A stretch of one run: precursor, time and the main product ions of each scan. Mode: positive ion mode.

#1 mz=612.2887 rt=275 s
ProductMz, intensity
610.2708, 100
612.2852, 80
316.1875, 43
592.2643, 14
317.1916, 13
148.0050, 7
184.0712, 6
594.2646, 6
578.3041, 5
610.1400, 5
576.2656, 5
593.2697, 5
524.2783, 5
574.2643, 5
556.2762, 5
542.2796, 4
560.2975, 3
318.1893, 3
594.2176, 3
556.2180, 3
595.2697, 3
584.3022, 3
610.0520, 2
579.3035, 2
597.3138, 2
540.2510, 2
415.2600, 2
453.2965, 2
494.2744, 2
596.2602, 2
558.2280, 2
548.2786, 2
367.1672, 2
502.3113, 2
562.2811, 2
558.2680, 2

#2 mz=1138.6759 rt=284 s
ProductMz, intensity
580.3270, 100
581.3298, 31
562.3166, 25
504.3140, 19
544.3063, 17
582.3297, 11
522.3242, 10
505.3167, 10
563.3193, 9
526.2984, 7
523.3265, 6
558.3459, 5
545.3076, 5
540.3335, 5
559.3514, 4
506.3183, 4
541.3386, 4
524.3259, 4
564.3196, 3
560.3491, 2
546.3076, 2
542.2645, 2
542.3395, 2
527.2974, 2
1138.6687, 2
583.3307, 2
507.3130, 2
379.2979, 1
525.3250, 1

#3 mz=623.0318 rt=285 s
ProductMz, intensity
540.0071, 100
623.0317, 95
477.9886, 40
558.0179, 34
475.9938, 22
393.9688, 21
455.9868, 20
415.9717, 16
413.9750, 15
541.0080, 12
331.9538, 12
351.9608, 9
289.9430, 8
457.9842, 6
291.9366, 6
478.9843, 5
353.9530, 5
125.9921, 5
269.9378, 5
287.9483, 5
333.9516, 5
559.0179, 4
329.9545, 4
395.9644, 4
373.9629, 4
290.9249, 4
476.9959, 4

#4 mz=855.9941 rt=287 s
ProductMz, intensity
504.3138, 100
522.3220, 34
505.3161, 34
580.3256, 24
542.2614, 15
523.3286, 11
379.2967, 10
540.3340, 9
250.1116, 7
506.3144, 7
544.2944, 7
558.3384, 6
562.3239, 6
543.2596, 5
560.2674, 4
524.3235, 4
255.2113, 4
502.2911, 4
581.3357, 3
581.3078, 3
562.2829, 3
526.3020, 3
380.2979, 3
507.3079, 3
253.1979, 3
578.2922, 3
505.2256, 3
540.2564, 2
596.3201, 2
541.3344, 2
602.3009, 2
559.3483, 2
294.1998, 2
563.3198, 2
520.2956, 2
213.1647, 2

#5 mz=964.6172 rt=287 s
ProductMz, intensity
504.3119, 100
505.3170, 33
522.3241, 29
523.3264, 11
379.2990, 10
506.3145, 9
540.3361, 8
558.3502, 6
250.1089, 6
524.3245, 3
541.3364, 3
380.3036, 3
253.1936, 2
255.2126, 2
507.3170, 2
559.3474, 2
241.1944, 1
522.2213, 1
542.3291, 1
213.1614, 1
126.0207, 1
264.1224, 1
505.1860, 1

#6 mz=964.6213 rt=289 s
ProductMz, intensity
504.3146, 100
505.3186, 30
522.3201, 24
379.2972, 10
523.3232, 9
506.3139, 9
250.1085, 6
540.3370, 5
524.3227, 4
255.2071, 4
558.3353, 3
380.3048, 3
541.3456, 2
126.0216, 2
559.3586, 2
251.1141, 2
542.3323, 1
213.1632, 1
507.3158, 1
502.3023, 1
560.3507, 1
523.2479, 1
241.1941, 1
228.1855, 1
253.1988, 1
410.2275, 1
580.3091, 1
504.1139, 1
504.1574, 1

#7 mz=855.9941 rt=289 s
ProductMz, intensity
504.3117, 100
522.3239, 41
580.3265, 34
505.3170, 34
523.3259, 13
540.3315, 12
542.2650, 11
581.3287, 10
506.3097, 10
544.3078, 9
562.3181, 9
379.2990, 8
596.2958, 6
544.2534, 6
558.3493, 6
526.2998, 5
563.3259, 4
543.2683, 4
602.3040, 4
520.3104, 4
582.3135, 4
560.2761, 4
250.1102, 3
255.2068, 3
524.3190, 3
502.3043, 3
597.2950, 3
578.3081, 3
253.1898, 3
507.3204, 2
596.2020, 2
380.3128, 2
561.2833, 2
560.3481, 2
380.2873, 2
541.3393, 2

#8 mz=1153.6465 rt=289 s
ProductMz, intensity
580.3246, 100
504.3129, 47
596.3116, 40
581.3309, 40
522.3171, 25
542.2565, 22
562.3140, 20
544.3044, 18
597.3098, 17
505.3148, 15
602.3178, 13
582.3228, 13
558.3508, 11
1045.5625, 11
523.3234, 10
540.3271, 10
574.3373, 8
560.2489, 7
578.2724, 7
1046.5641, 7
502.3021, 6
1063.5839, 6
543.2697, 6
1136.6261, 6
563.3250, 6
506.3058, 6
538.3188, 5
540.2490, 5
556.3414, 5
603.3123, 5
1081.6038, 5
560.3145, 5
1117.5865, 5
562.2487, 5
1099.6084, 5
550.3148, 4

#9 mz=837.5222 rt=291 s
ProductMz, intensity
504.3122, 100
522.3237, 57
505.3149, 33
523.3273, 21
540.3344, 19
506.3149, 10
541.3379, 8
524.3271, 7
558.3436, 7
379.2978, 6
559.3427, 3
580.3273, 3
250.1102, 2
507.3196, 2
542.3378, 2
380.3070, 2
837.5296, 1
525.3299, 1
184.0752, 1

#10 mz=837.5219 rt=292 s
ProductMz, intensity
504.3135, 100
522.3242, 57
505.3156, 31
523.3275, 21
540.3345, 20
506.3141, 10
558.3467, 7
524.3260, 7
379.2986, 6
541.3350, 6
559.3507, 3
507.3185, 2
580.3306, 2
380.2989, 2
542.3332, 2
523.2305, 2
581.3268, 1
525.3253, 1
837.5187, 1
250.1098, 1
253.1976, 1

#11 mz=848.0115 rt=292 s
ProductMz, intensity
504.3131, 100
580.3272, 95
522.3232, 57
581.3295, 30
505.3164, 30
562.3158, 20
523.3276, 20
540.3334, 19
582.3294, 12
544.3036, 12
541.3377, 8
506.3090, 8
520.3134, 7
379.2979, 7
558.3456, 7
502.2968, 7
563.3173, 6
526.2944, 5
524.3245, 5
538.3224, 5
564.3197, 3
521.3160, 3
507.3179, 3
559.3505, 3
545.3030, 3
808.0037, 3
556.3365, 3
574.3455, 3
503.2971, 2
250.1121, 2
527.2996, 2
504.1819, 2
542.3077, 2
583.3359, 2
539.3257, 2
542.3441, 2

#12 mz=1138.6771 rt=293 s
ProductMz, intensity
580.3264, 100
504.3120, 39
581.3315, 36
522.3240, 29
562.3195, 21
505.3137, 16
523.3268, 14
582.3289, 13
540.3356, 11
544.3098, 10
558.3430, 8
541.3405, 7
563.3234, 6
524.3234, 6
506.3169, 6
559.3488, 5
526.2963, 4
545.3144, 3
602.3074, 3
596.3017, 3
542.3260, 3
564.3181, 2
575.3615, 2
583.3269, 2
379.3029, 2
560.3534, 2
527.3008, 2
560.3006, 2
580.1432, 2
560.3272, 2
507.3045, 2
504.1996, 2
502.3065, 2
545.2788, 2
581.2078, 2
578.3134, 1

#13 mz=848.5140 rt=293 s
ProductMz, intensity
504.3145, 100
580.3270, 85
522.3217, 51
505.3167, 36
581.3306, 32
562.3212, 26
523.3269, 20
540.3362, 16
582.3319, 12
506.3158, 11
526.2951, 11
558.3456, 8
544.3038, 8
524.3313, 8
563.3193, 7
379.3046, 6
502.2985, 6
541.3353, 6
545.3104, 5
520.2991, 4
556.3309, 4
503.2991, 4
538.3137, 3
250.1064, 3
564.3209, 3
527.2999, 3
562.2268, 3
542.3370, 3
521.3010, 2
559.3457, 2
580.1790, 2
807.9979, 2
507.3172, 2
524.2798, 2
380.2946, 2
294.2085, 2

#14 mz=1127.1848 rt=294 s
ProductMz, intensity
522.3244, 100
580.3277, 85
504.3140, 84
540.3361, 71
558.3459, 69
581.3281, 32
523.3253, 29
505.3153, 26
541.3343, 21
574.3361, 18
556.3269, 16
575.3638, 15
538.3189, 14
1115.6960, 14
559.3497, 13
520.3065, 10
502.2982, 10
582.3275, 9
524.3209, 8
1116.6829, 8
557.3359, 7
506.3129, 7
560.3480, 6
542.3322, 6
521.3135, 6
596.2767, 5
1117.7000, 4
539.3276, 4
562.3190, 4
574.2750, 3
379.2984, 3
523.2560, 3
540.2167, 3
576.3818, 3
541.2623, 3
544.3013, 3

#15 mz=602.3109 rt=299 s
ProductMz, intensity
602.3087, 100
600.2943, 19
596.2617, 7
184.0731, 5
566.2663, 5
599.3053, 5
567.2926, 4
548.2752, 4
564.2401, 4
147.9998, 3
564.2852, 3
558.2761, 3
594.2542, 3
145.1070, 3
558.2142, 3
597.3100, 3
126.0235, 2
597.2190, 2
578.2898, 2
567.2393, 2
577.2664, 2
253.1983, 2
582.3016, 2
324.0822, 2
246.1306, 2
195.1061, 2
578.2444, 2
197.1075, 2
597.2596, 2
546.2636, 2
250.1097, 2
320.0736, 2
576.3270, 2
152.0889, 2
562.2582, 2
568.3185, 2

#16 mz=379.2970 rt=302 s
ProductMz, intensity
305.2929, 100
332.3033, 51
334.3136, 22
306.2939, 22
361.2871, 21
333.3069, 15
253.1967, 14
305.2237, 14
335.3169, 10
333.2741, 9
211.1504, 9
171.1254, 8
109.0996, 7
147.1174, 7
306.2376, 7
105.0732, 6
279.2117, 6
251.1734, 6
317.2975, 6
213.1600, 6
269.1885, 6
209.1302, 6
199.1469, 6
240.2663, 6
183.1216, 5
173.1333, 5
185.1279, 5
135.1148, 5
279.1833, 4
293.1958, 4
197.1198, 4
122.0740, 4
109.0660, 4
131.0860, 4
223.1540, 4
95.0829, 4

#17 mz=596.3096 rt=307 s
ProductMz, intensity
148.0042, 100
524.2781, 30
542.2892, 26
560.2983, 21
453.2922, 17
417.2791, 15
578.2715, 14
543.2988, 13
525.2744, 13
272.0927, 9
579.3104, 9
576.2625, 9
399.2630, 8
184.0741, 8
561.3015, 8
126.0213, 8
131.0884, 8
149.1305, 8
593.2546, 7
104.1109, 7
471.3137, 7
344.1903, 7
350.1220, 7
526.2809, 7
571.2607, 7
572.2872, 6
560.2207, 6
349.2803, 6
389.2821, 6
553.2582, 6
558.2816, 6
573.2694, 6
417.2370, 6
579.2646, 6
594.2689, 6
149.0067, 6

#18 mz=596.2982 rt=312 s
ProductMz, intensity
148.0041, 100
596.2920, 55
524.2744, 50
542.2906, 32
560.2889, 25
399.2672, 19
525.2698, 18
184.0710, 18
558.2258, 18
578.3162, 16
122.0274, 14
199.1498, 13
544.3401, 12
417.2671, 11
576.2543, 11
594.2698, 11
576.2838, 10
150.0010, 10
578.2706, 10
173.1355, 10
164.0370, 9
543.3104, 9
544.2849, 9
381.3234, 9
453.2996, 8
561.3035, 8
212.1511, 8
401.2756, 8
540.3015, 7
556.2225, 7
436.2874, 7
241.1930, 7
107.0884, 7
187.1464, 7
185.0745, 7
589.2350, 7

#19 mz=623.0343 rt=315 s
ProductMz, intensity
540.0061, 100
623.0334, 100
477.9897, 39
558.0173, 34
393.9680, 25
475.9931, 24
455.9868, 21
413.9765, 15
415.9750, 14
541.0095, 13
331.9541, 12
351.9590, 8
289.9419, 8
478.9912, 7
457.9849, 6
395.9680, 5
287.9415, 4
290.9205, 4
559.0250, 4
291.9409, 4

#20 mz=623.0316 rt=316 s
ProductMz, intensity
540.0050, 100
623.0327, 86
558.0167, 36
477.9886, 35
393.9677, 26
455.9876, 23
475.9953, 21
413.9783, 15
415.9708, 15
541.0061, 12
331.9511, 12
351.9575, 10
289.9429, 8
457.9826, 7
291.9406, 6
559.0255, 6
349.9673, 6
311.9451, 5
353.9603, 5
269.9436, 5
333.9471, 5
287.9464, 5
290.9243, 4
352.9473, 4
478.9808, 4
204.9760, 4
395.9692, 4
125.9912, 4
274.9339, 4
373.9657, 4
371.9727, 4
416.9560, 4
267.9393, 3
248.9812, 3
621.4179, 3

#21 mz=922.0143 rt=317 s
ProductMz, intensity
471.3060, 100
922.0160, 88
472.3229, 67
473.3420, 16
469.3095, 6
489.3276, 5
184.0736, 5
473.2521, 5
474.3462, 5
677.9844, 4
789.9958, 4
490.3305, 4
618.3055, 4
474.2978, 3
470.2861, 3
342.1657, 2
527.2994, 2
504.2671, 2
209.1330, 2
416.3517, 2
487.2736, 2
918.5296, 2
470.3308, 2
608.2961, 2
471.1666, 2
396.3286, 2
475.2027, 2
300.2807, 2
469.2488, 2
395.2876, 2
415.3365, 2
149.1292, 2
859.3880, 2
405.2132, 2
439.2852, 2
513.2119, 2

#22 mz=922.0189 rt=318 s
ProductMz, intensity
922.0205, 100
471.2989, 11
472.3253, 9
184.0716, 7
586.3239, 4
473.3110, 3
473.2755, 3
469.3011, 3
469.2789, 3
473.1958, 2
503.3237, 2
677.9717, 2
490.2992, 2
597.3298, 2
439.2690, 2
171.1159, 2
377.1600, 2
173.0706, 2
544.3160, 2
269.1490, 2
471.2014, 2
470.3303, 2
560.3019, 2
583.2935, 2
235.0996, 2
906.4782, 2
348.2213, 2
471.1248, 2
917.5635, 2

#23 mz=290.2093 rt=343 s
ProductMz, intensity
178.0846, 100
184.0727, 37
234.1466, 24
216.9754, 19
179.0905, 18
240.1002, 14
190.9637, 12
124.9984, 12
180.9600, 11
104.0427, 8
167.0486, 6
104.1108, 6
165.0749, 6
235.1552, 6
149.0217, 6
228.9818, 6
234.0984, 6
199.0672, 5
259.1921, 5
198.9693, 5
133.0497, 5

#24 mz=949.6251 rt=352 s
ProductMz, intensity
184.0730, 100
496.3373, 89
497.3411, 22
185.0767, 6
104.1081, 5
478.3294, 4
498.2559, 4
498.3425, 4
313.2714, 3
494.3209, 2
518.3207, 2
186.0787, 1
479.3354, 1

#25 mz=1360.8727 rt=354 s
ProductMz, intensity
454.2906, 100
496.3384, 69
497.3510, 24
455.2993, 24
1013.6523, 14
518.3130, 14
436.2824, 14
313.2676, 12
455.2649, 10
456.2962, 9
104.1023, 9
184.0534, 9
992.6854, 9
437.2884, 8
519.3112, 8
991.6613, 8
496.2480, 7
478.3456, 7
498.3450, 6
315.2783, 5

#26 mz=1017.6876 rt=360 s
ProductMz, intensity
184.0730, 100
496.3369, 55
518.3197, 54
522.3521, 35
459.2467, 24
104.1066, 21
519.3259, 20
497.3394, 13
523.3549, 8
520.3307, 7
185.0771, 6
460.2488, 6
1017.6849, 5
478.3259, 4
1014.6601, 3
524.3676, 3
498.3495, 2
146.9820, 2
1013.6671, 2
461.2444, 2
504.3390, 2
519.2278, 2
520.2664, 1
105.1127, 1
510.3488, 1
1015.6613, 1
258.1075, 1
544.3414, 1
198.0875, 1
523.2662, 1
511.3531, 1

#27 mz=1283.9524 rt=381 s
ProductMz, intensity
184.0727, 100
524.3666, 44
760.5862, 36
761.5870, 18
1283.9502, 15
525.3691, 11
758.5701, 9
185.0767, 7
546.3482, 5
782.5551, 4
762.5865, 4
1281.9346, 4
759.5697, 4
756.5533, 2
526.3749, 2
538.3807, 2
104.1087, 2
783.5644, 2
757.5668, 2
198.0880, 2
496.3423, 1
763.5986, 1
524.2166, 1
547.3595, 1
806.5660, 1
523.3632, 1
756.4743, 1
754.5363, 1

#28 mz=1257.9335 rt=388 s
ProductMz, intensity
184.0723, 100
524.3693, 45
734.5682, 30
1257.9371, 13
735.5678, 13
732.5507, 12
525.3737, 10
760.5801, 8
1255.9255, 7
496.3362, 7
733.5587, 6
104.1057, 6
185.0763, 5
761.5880, 5
782.5590, 4
546.3471, 4
736.5687, 3
733.5013, 3
526.3697, 3
734.4243, 2
547.3544, 2
186.0775, 2
1255.8126, 2
506.3553, 2
497.3377, 2
783.5711, 2
746.5524, 1
762.5940, 1
759.5591, 1
780.5276, 1
538.3832, 1
772.5800, 1
758.5323, 1
748.5886, 1

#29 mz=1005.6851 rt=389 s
ProductMz, intensity
524.3694, 100
184.0717, 43
525.3721, 26
104.1066, 15
526.3732, 7
506.3599, 6
341.3004, 3
185.0783, 3
546.3409, 2
507.3540, 2
480.3852, 2
480.3553, 2
105.1090, 2
525.2624, 2
496.3344, 2
527.3837, 1
757.5294, 1
487.2548, 1
186.0794, 1
547.3524, 1

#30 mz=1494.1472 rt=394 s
ProductMz, intensity
184.0727, 100
760.5880, 62
734.5684, 50
1494.1536, 49
761.5855, 27
1492.1370, 25
735.5695, 25
732.5502, 17
758.5707, 11
733.5548, 8
185.0769, 8
762.5962, 8
1491.1265, 5
782.5576, 5
759.5838, 4
736.5703, 4
756.5439, 4
1492.0074, 4
748.5869, 4
746.5720, 4
734.4357, 3
1490.1296, 3
783.5794, 3
772.5722, 2
198.0879, 2
757.5561, 2
747.5671, 2
546.3544, 2
774.5932, 2
104.1075, 2
734.3740, 2
760.3629, 2
524.3785, 2
1491.0377, 1
572.3597, 1
784.5829, 1

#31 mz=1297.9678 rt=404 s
ProductMz, intensity
184.0737, 100
760.5801, 42
538.3860, 30
761.5859, 23
758.5681, 13
782.5665, 12
1297.9647, 11
756.5483, 8
539.3981, 8
759.5604, 7
762.5649, 5
185.0805, 5
104.1017, 4
185.0606, 4
783.5715, 4
723.4825, 3
757.5167, 3
757.5746, 3
768.5276, 3
784.5764, 3
525.3797, 3
1295.9545, 3
772.5884, 3
782.4633, 2
536.3660, 2
761.4973, 2
804.5554, 2
734.5582, 2
185.0436, 2
536.4158, 2
758.4424, 2
546.3398, 2
1294.9088, 2
806.5448, 2
184.0016, 2
496.3386, 2

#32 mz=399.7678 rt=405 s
ProductMz, intensity
339.2177, 100
357.2299, 39
331.2173, 29
340.2177, 20
337.2011, 20
184.0733, 14
321.2100, 13
313.2006, 12
311.2908, 11
163.0132, 11
337.1592, 8
216.9805, 8
358.2365, 8
319.1852, 7
332.2055, 7
397.3522, 6
360.2219, 5
332.2308, 5
295.1970, 5
339.1302, 5
309.2070, 5
312.2868, 5
296.1873, 4
338.2127, 4
175.1432, 4
164.0256, 4
124.9988, 4
340.1509, 4
341.1628, 4
341.2141, 3
256.0055, 3
311.1831, 3
363.2162, 3
133.9682, 3
114.0695, 3
132.0525, 3

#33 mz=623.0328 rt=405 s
ProductMz, intensity
540.0049, 100
623.0323, 95
477.9898, 35
558.0193, 30
475.9861, 24
541.0121, 17
393.9705, 17
455.9854, 16
413.9747, 14
331.9529, 14
184.0718, 13
539.9247, 12
415.9692, 11
351.9565, 8
291.9396, 7
373.9619, 6
478.9788, 6
248.9831, 6
245.9396, 6
341.3113, 6
181.1286, 6
287.9460, 6
289.9436, 5
457.9872, 5
269.9403, 5
353.9578, 5
602.0105, 5
185.0716, 4
393.9153, 4
477.9145, 4
292.9250, 4
371.9658, 4
331.9210, 4
290.9282, 4
311.9442, 4
416.9650, 4

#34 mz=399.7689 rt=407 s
ProductMz, intensity
339.2207, 100
357.2307, 43
337.2025, 23
163.0145, 22
331.2139, 17
184.0766, 17
340.2221, 15
124.9976, 13
321.2163, 11
311.2923, 10
332.2173, 8
358.2311, 7
313.2094, 7
181.0302, 6
357.1723, 6
319.1910, 6
317.2003, 5
311.1945, 5
341.2135, 5
216.9773, 4
355.2044, 4
331.1585, 4
164.0179, 4
162.9790, 4
292.1569, 3
312.1978, 3
323.1651, 3
343.2204, 3
309.2107, 3
335.1583, 3
359.2205, 3
336.1934, 3
358.1059, 3
256.0737, 3
327.3411, 3
314.2107, 3

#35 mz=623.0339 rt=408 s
ProductMz, intensity
623.0316, 100
540.0047, 98
477.9867, 35
558.0205, 28
475.9897, 26
413.9747, 24
393.9681, 21
541.0107, 19
455.9879, 19
415.9730, 14
184.0708, 14
331.9493, 13
457.9883, 12
351.9648, 8
289.9429, 7
353.9620, 7
559.0278, 7
186.0760, 6
540.9695, 6
416.9559, 6
391.9627, 6
329.9539, 6
125.9874, 6
333.9509, 6
290.9268, 5
395.9701, 5
354.9448, 5
214.1412, 5
291.9342, 5
208.9631, 5
269.9271, 5
274.9425, 4
287.9508, 4
373.9611, 4
292.9408, 4
349.9657, 4

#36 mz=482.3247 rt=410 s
ProductMz, intensity
341.3004, 100
342.3056, 24
310.3054, 22
362.2733, 22
184.0733, 21
450.3037, 20
423.3040, 18
422.2961, 14
480.3820, 12
267.2557, 10
451.2999, 10
202.0993, 9
155.0162, 8
418.2771, 8
330.2567, 7
223.0574, 6
343.2880, 6
308.2869, 6
175.1147, 6
392.2938, 6
98.9873, 6
124.9872, 6
406.3154, 6
339.2833, 5
117.0968, 5
465.3897, 5
296.1274, 5

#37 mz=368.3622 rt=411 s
ProductMz, intensity
336.3359, 100
368.3614, 21
307.3060, 18
337.3410, 16
336.2595, 5
338.3242, 4
308.2941, 4
184.0690, 3
264.2808, 3
366.3212, 3
95.0869, 3
311.2897, 2
188.0687, 2
266.2695, 2
181.1207, 2
256.8832, 2
125.0026, 2
165.1236, 2
280.2961, 1

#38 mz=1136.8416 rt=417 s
ProductMz, intensity
184.0736, 100
782.5739, 50
756.5513, 27
783.5705, 25
146.9806, 15
723.4965, 13
757.5577, 12
760.5984, 12
734.5693, 10
697.4653, 10
780.5264, 9
758.5714, 8
784.5689, 7
724.4895, 7
780.5762, 7
185.0756, 7
754.5361, 6
198.0903, 6
599.5051, 6
573.4925, 5
735.5787, 5
755.5377, 5
761.5790, 5
761.5594, 4
600.4902, 4
781.5374, 4
768.5532, 4
757.4518, 3
832.5956, 3
806.5748, 3
782.3837, 3
551.5161, 3
695.4321, 3
698.4888, 3
721.4924, 3
649.4985, 3

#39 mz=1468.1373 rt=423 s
ProductMz, intensity
184.0727, 100
734.5679, 76
735.5708, 34
1468.1327, 33
732.5533, 19
1466.1359, 17
760.5870, 10
736.5798, 9
761.5892, 8
733.5427, 8
185.0782, 7
706.5446, 6
748.5834, 5
782.5634, 5
734.4127, 4
720.5421, 4
706.4973, 3
1465.1163, 3
1464.1178, 3
746.5433, 3
735.4501, 3
707.5433, 3
198.0921, 2
783.5648, 2
760.4891, 2
1465.9093, 2
705.5762, 2
1464.0353, 2
761.5227, 2
730.5170, 2
734.3124, 2
747.5883, 2
762.5863, 2
704.4988, 2
186.0726, 2
917.6500, 2

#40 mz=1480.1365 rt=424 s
ProductMz, intensity
184.0732, 100
1480.1357, 45
760.5825, 32
734.5709, 30
746.5715, 29
720.5541, 29
747.5749, 17
761.5911, 16
735.5757, 13
1478.1260, 12
732.5411, 10
721.5570, 10
736.5782, 6
720.4862, 6
782.5762, 6
758.5569, 5
748.5627, 5
762.5949, 4
185.0769, 4
718.5455, 4
759.5834, 4
722.5557, 3
783.5706, 3
756.5535, 3
733.5409, 3
735.4785, 2
719.5392, 2
784.5769, 2
186.0749, 2
720.4000, 2
198.0924, 2
749.5806, 2
721.4501, 2
722.5143, 2
1477.1569, 2
774.5994, 2

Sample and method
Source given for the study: animalia
MS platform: maXis
Preparation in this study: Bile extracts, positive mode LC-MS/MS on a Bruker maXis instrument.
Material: bile
Method: positive mode LC-MS/MS, maXis
Dataset: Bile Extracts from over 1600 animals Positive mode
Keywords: Bile Acids, Animals, Bile Salts
